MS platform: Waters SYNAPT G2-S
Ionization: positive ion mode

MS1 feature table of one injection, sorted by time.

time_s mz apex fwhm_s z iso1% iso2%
75 194.934 1.4e2 8 - - -
75 236.939 1.4e2 15 - - -
75 218.870 1.1e2 7 - - -
75 117.936 9.5e1 9 - - -
76 192.939 1.9e2 7 - - -
76 125.985 1.8e2 11 - - -
76 209.980 1.6e2 15 - - -
76 207.983 1.4e2 9 - - -
76 347.810 6.4e1 8 - - -
78 98.973 1.7e2 11 - - -
78 152.978 1.2e2 10 - - -
78 224.946 7.7e1 9 - - -
79 295.836 1.7e2 11 - - -
79 250.952 1.5e2 13 - - -
79 168.952 1.3e2 6 - - -
79 101.940 1.3e2 6 - - -
79 96.938 1.1e2 9 - - -
79 133.928 1.0e2 7 - - -
79 136.921 7.2e1 6 - - -
80 429.238 1.4e2 15 - - -
80 296.905 1.4e2 13 - - -
80 194.940 1.3e2 11 - - -
80 138.991 1.2e2 12 - - -
80 115.007 8.9e1 20 - - -
80 196.002 7.8e1 10 - - -
81 190.933 3.2e2 15 - - -
81 217.859 2.8e2 14 - - -
81 218.866 2.3e2 51 - - -
81 301.074 1.8e2 16 - - -
81 173.077 1.8e2 15 - - -
81 177.949 1.2e2 11 - - -
82 136.063 3.2e2 6 - - -
82 172.974 2.5e2 8 - - -
82 170.979 2.4e2 12 - - -
82 210.932 2.3e2 6 - - -
82 134.942 2.3e2 10 - - -
82 153.910 1.6e2 9 - - -
82 96.972 1.5e2 13 - - -
82 124.973 1.3e2 16 - - -
83 199.004 3.4e2 5 - - -
83 181.932 3.3e2 19 - - -
83 142.961 2.9e2 17 - - -
83 201.886 2.5e2 11 - - -
83 262.856 2.2e2 4 - - -
83 137.964 4.0e2 16 - - -
83 111.968 3.7e2 6 - - -
83 163.040 1.1e2 5 - - -
83 154.983 1.0e2 5 - - -
83 188.938 8.3e1 7 - - -
84 141.983 3.2e2 49 - - -
84 161.011 2.3e2 4 - - -
84 114.984 1.4e2 7 - - -
84 184.993 1.3e2 14 - - -
84 202.895 1.2e2 20 - - -
84 89.939 1.1e2 5 - - -
84 156.077 8.6e1 12 - - -
85 161.096 1.7e2 10 - - -
85 242.887 1.3e2 17 - - -
85 115.962 1.0e2 8 - - -
86 104.008 4.1e2 23 - - -
86 179.917 1.6e2 15 - - -
86 240.886 1.5e2 12 - - -
86 222.958 1.4e2 5 - - -
86 408.785 1.0e2 9 - - -
87 102.013 4.8e2 6 - - -
87 143.960 3.2e2 4 - - -
87 149.021 1.1e2 10 - - -
87 173.869 1.1e2 10 - - -
88 184.885 2.4e2 15 - - -
88 155.975 1.7e2 15 - - -
88 301.070 1.6e2 8 - - -
88 97.028 1.1e2 10 - - -
88 178.909 1.1e2 14 - - -
88 209.983 9.8e1 5 - - -
88 291.867 9.4e1 11 - - -
89 258.886 3.7e2 9 - - -
89 280.872 2.0e2 6 - - -
89 250.956 2.0e2 11 - - -
89 295.834 1.2e2 6 - - -
89 135.991 1.0e2 10 - - -
91 191.940 5.5e2 55 - - -
91 241.883 4.4e2 8 - - -
91 214.916 3.3e2 15 - - -
91 428.034 2.5e2 8 - - -
91 114.983 1.9e2 18 - - -
91 218.927 1.7e2 13 - - -
91 116.028 1.4e2 7 - - -
91 152.979 1.3e2 16 - - -
91 194.940 1.2e2 8 - - -
92 98.970 2.6e2 10 - - -
92 170.976 2.4e2 14 - - -
92 132.004 1.4e2 14 - - -
92 110.009 1.0e2 13 - - -
93 268.910 4.1e2 4 - - -
93 183.113 3.0e2 15 - - -
93 109.969 1.8e2 18 - - -
93 101.965 1.6e2 16 - - -
93 56.943 1.4e2 8 - - -
93 323.831 7.7e1 7 - - -
94 182.961 3.5e2 9 - - -
